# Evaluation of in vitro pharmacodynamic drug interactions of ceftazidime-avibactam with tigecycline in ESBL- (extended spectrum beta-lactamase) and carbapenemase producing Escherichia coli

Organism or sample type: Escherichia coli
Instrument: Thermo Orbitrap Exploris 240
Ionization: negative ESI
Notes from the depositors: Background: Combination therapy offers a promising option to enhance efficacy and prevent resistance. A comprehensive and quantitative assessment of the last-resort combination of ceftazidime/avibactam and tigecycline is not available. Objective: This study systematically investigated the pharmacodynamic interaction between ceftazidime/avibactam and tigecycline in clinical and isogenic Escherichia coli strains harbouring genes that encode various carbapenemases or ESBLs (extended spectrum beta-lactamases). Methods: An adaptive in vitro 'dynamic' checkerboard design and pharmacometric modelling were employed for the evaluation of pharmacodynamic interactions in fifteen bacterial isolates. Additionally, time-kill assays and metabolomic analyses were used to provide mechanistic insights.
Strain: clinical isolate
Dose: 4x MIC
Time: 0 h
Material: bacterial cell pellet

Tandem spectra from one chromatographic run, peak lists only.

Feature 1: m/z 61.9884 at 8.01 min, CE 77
productMz = [45.994, 61.988]
int = [8, 100]

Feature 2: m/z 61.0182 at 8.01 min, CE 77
productMz = [61.018]
int = [100]

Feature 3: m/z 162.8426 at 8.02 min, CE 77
productMz = [45.874, 46.448, 55.463, 59.277, 61.988, 73.740, 74.630, 92.656, 116.546, 118.993, 155.441, 162.840]
int = [32, 31, 38, 37, 100, 37, 38, 38, 34, 62, 32, 64]

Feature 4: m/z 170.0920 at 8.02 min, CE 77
productMz = [72.009, 109.076, 153.066, 166.076, 170.092]
int = [47, 27, 100, 12, 51]

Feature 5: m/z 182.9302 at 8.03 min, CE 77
productMz = [75.232, 83.025, 95.516, 155.534]
int = [21, 100, 18, 21]

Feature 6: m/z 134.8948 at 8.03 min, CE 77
productMz = [51.936, 59.014, 92.026]
int = [24, 100, 58]

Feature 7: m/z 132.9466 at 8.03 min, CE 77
productMz = [42.604, 59.014, 59.153, 72.232, 96.404]
int = [10, 100, 10, 10, 10]

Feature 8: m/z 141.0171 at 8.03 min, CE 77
productMz = [59.014, 141.018]
int = [100, 1]

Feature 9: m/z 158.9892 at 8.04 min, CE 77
productMz = [59.014, 61.018, 114.921]
int = [100, 4, 5]

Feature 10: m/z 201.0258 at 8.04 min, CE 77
productMz = [46.013, 59.014, 157.037, 201.026]
int = [2, 100, 4, 6]

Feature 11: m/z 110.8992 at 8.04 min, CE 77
productMz = [41.999, 81.036, 110.900]
int = [100, 21, 82]

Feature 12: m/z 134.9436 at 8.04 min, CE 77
productMz = [59.014, 92.026]
int = [100, 36]

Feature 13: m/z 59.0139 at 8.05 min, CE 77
productMz = [52.760, 59.014]
int = [23, 100]

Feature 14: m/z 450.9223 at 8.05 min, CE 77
productMz = [59.014, 74.954, 150.020, 156.991]
int = [100, 1, 2, 36]

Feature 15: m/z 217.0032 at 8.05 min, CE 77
productMz = [59.014, 105.070, 174.992, 217.002]
int = [100, 4, 22, 6]

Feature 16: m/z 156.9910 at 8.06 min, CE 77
productMz = [59.014]
int = [100]

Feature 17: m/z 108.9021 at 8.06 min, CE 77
productMz = [67.030, 88.477, 108.902]
int = [40, 33, 100]

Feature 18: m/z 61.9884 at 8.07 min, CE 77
productMz = [45.994, 61.988]
int = [6, 100]

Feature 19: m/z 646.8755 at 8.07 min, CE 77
productMz = [121.026, 156.991, 246.179, 395.956, 510.476]
int = [2, 100, 2, 2, 2]

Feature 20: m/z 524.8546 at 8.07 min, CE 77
productMz = [59.014, 97.063, 132.947, 156.992, 210.254, 231.062, 285.105]
int = [45, 9, 100, 19, 8, 8, 9]

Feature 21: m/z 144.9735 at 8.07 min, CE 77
productMz = [44.998, 59.014, 59.895, 83.049]
int = [100, 57, 8, 8]

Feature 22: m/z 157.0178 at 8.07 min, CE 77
productMz = [59.014]
int = [100]

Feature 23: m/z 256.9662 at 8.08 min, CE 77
productMz = [59.014, 242.221]
int = [100, 4]

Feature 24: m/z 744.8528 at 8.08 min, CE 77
productMz = [134.924, 156.991, 171.972, 254.968, 548.093]
int = [2, 100, 2, 5, 2]

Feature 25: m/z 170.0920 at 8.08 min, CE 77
productMz = [49.554, 51.148, 72.009, 99.335, 153.065, 170.092]
int = [22, 25, 49, 24, 100, 51]

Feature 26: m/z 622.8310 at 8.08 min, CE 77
productMz = [118.992, 132.947, 156.992, 349.005, 393.443]
int = [10, 100, 34, 10, 9]

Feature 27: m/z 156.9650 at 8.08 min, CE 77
productMz = [59.014]
int = [100]

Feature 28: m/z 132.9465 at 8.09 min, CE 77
productMz = [59.014, 94.978, 106.143]
int = [100, 7, 7]

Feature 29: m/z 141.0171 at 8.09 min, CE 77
productMz = [59.014, 141.018]
int = [100, 1]

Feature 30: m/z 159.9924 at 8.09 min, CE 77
productMz = [59.014, 60.017, 61.018, 61.988]
int = [66, 66, 10, 100]

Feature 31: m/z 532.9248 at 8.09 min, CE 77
productMz = [59.014, 96.019, 141.017, 155.052]
int = [100, 15, 73, 18]

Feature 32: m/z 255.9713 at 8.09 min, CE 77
productMz = [59.014, 60.017, 65.786, 68.218, 183.497, 238.578]
int = [100, 46, 8, 9, 9, 9]

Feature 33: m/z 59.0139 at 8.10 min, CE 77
productMz = [49.264, 59.014]
int = [36, 100]

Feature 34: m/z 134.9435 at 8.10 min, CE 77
productMz = [59.014, 68.771, 70.596, 89.302, 104.455, 121.334, 122.340]
int = [100, 20, 16, 17, 21, 18, 17]

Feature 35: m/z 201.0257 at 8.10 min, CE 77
productMz = [57.551, 59.014, 60.431, 69.664, 80.589, 83.601, 95.313, 128.377, 157.036, 201.026]
int = [3, 100, 3, 3, 3, 3, 3, 3, 8, 7]

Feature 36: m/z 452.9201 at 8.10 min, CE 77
productMz = [59.014, 60.017, 61.988, 143.132, 156.991, 157.994, 384.676]
int = [100, 26, 58, 10, 22, 14, 11]

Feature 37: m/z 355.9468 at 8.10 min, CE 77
productMz = [59.014, 60.017, 61.989, 74.078]
int = [100, 31, 66, 17]

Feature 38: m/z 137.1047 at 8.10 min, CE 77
productMz = [54.256, 105.387, 112.506, 137.105]
int = [7, 7, 7, 100]

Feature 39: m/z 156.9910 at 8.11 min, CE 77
productMz = [59.014]
int = [100]

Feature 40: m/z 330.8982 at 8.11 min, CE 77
productMz = [59.014, 70.905, 74.986, 94.102, 134.944, 179.059]
int = [100, 27, 27, 32, 55, 26]

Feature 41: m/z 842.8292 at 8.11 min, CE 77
productMz = [156.966, 156.991, 171.856, 254.969, 788.522]
int = [4, 100, 3, 4, 3]

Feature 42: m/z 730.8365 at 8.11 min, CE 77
productMz = [120.051, 141.017, 142.976, 156.991, 158.907, 424.705, 456.962, 608.298, 659.664]
int = [15, 21, 63, 100, 13, 14, 14, 14, 14]

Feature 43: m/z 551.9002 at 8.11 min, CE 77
productMz = [59.014, 156.991, 158.991, 206.219, 274.261, 473.340]
int = [100, 30, 26, 17, 14, 19]

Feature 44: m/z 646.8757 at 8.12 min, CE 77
productMz = [90.978, 118.863, 127.062, 141.905, 156.991, 254.969]
int = [2, 2, 1, 1, 100, 2]

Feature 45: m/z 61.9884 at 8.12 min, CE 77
productMz = [41.911, 45.994, 61.988]
int = [1, 7, 100]

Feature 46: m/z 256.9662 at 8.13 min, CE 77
productMz = [55.977, 59.014, 61.018, 79.107, 81.982, 180.161]
int = [4, 100, 5, 4, 4, 4]

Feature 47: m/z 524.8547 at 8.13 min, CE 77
productMz = [59.014, 96.691, 132.947, 156.991]
int = [37, 13, 100, 23]

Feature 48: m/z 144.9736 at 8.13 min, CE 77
productMz = [44.998, 59.014, 59.514, 62.458, 85.250, 89.766]
int = [100, 47, 9, 9, 11, 10]

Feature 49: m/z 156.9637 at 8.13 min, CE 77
productMz = [59.014]
int = [100]

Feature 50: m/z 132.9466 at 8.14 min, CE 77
productMz = [56.917, 59.014, 67.925, 100.032]
int = [13, 100, 14, 13]

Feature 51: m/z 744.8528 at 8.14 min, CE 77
productMz = [156.991]
int = [100]

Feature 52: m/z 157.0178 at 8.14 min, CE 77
productMz = [59.014]
int = [100]

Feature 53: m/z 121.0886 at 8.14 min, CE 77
productMz = [58.920, 74.902, 89.929, 101.052, 107.125, 121.089]
int = [7, 7, 7, 9, 7, 100]

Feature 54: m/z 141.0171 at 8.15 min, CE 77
productMz = [59.014]
int = [100]

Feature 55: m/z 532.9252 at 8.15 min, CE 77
productMz = [59.014, 61.292, 94.404, 128.325, 129.605, 139.330, 141.016, 151.518, 153.517]
int = [91, 22, 21, 19, 19, 19, 100, 19, 21]

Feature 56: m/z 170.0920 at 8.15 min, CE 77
productMz = [72.009, 73.079, 77.091, 112.124, 153.066, 170.092]
int = [40, 27, 27, 26, 100, 49]

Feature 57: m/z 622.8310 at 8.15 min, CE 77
productMz = [72.985, 99.984, 132.947, 133.999, 156.992, 472.341]
int = [20, 19, 100, 18, 31, 22]

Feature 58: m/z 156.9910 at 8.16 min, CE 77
productMz = [59.014]
int = [100]

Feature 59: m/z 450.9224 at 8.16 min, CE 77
productMz = [59.014, 69.253, 77.475, 114.694, 124.546, 156.991]
int = [100, 1, 2, 1, 1, 34]

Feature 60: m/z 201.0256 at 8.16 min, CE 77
productMz = [59.014, 74.904, 157.036, 201.027]
int = [100, 2, 6, 6]
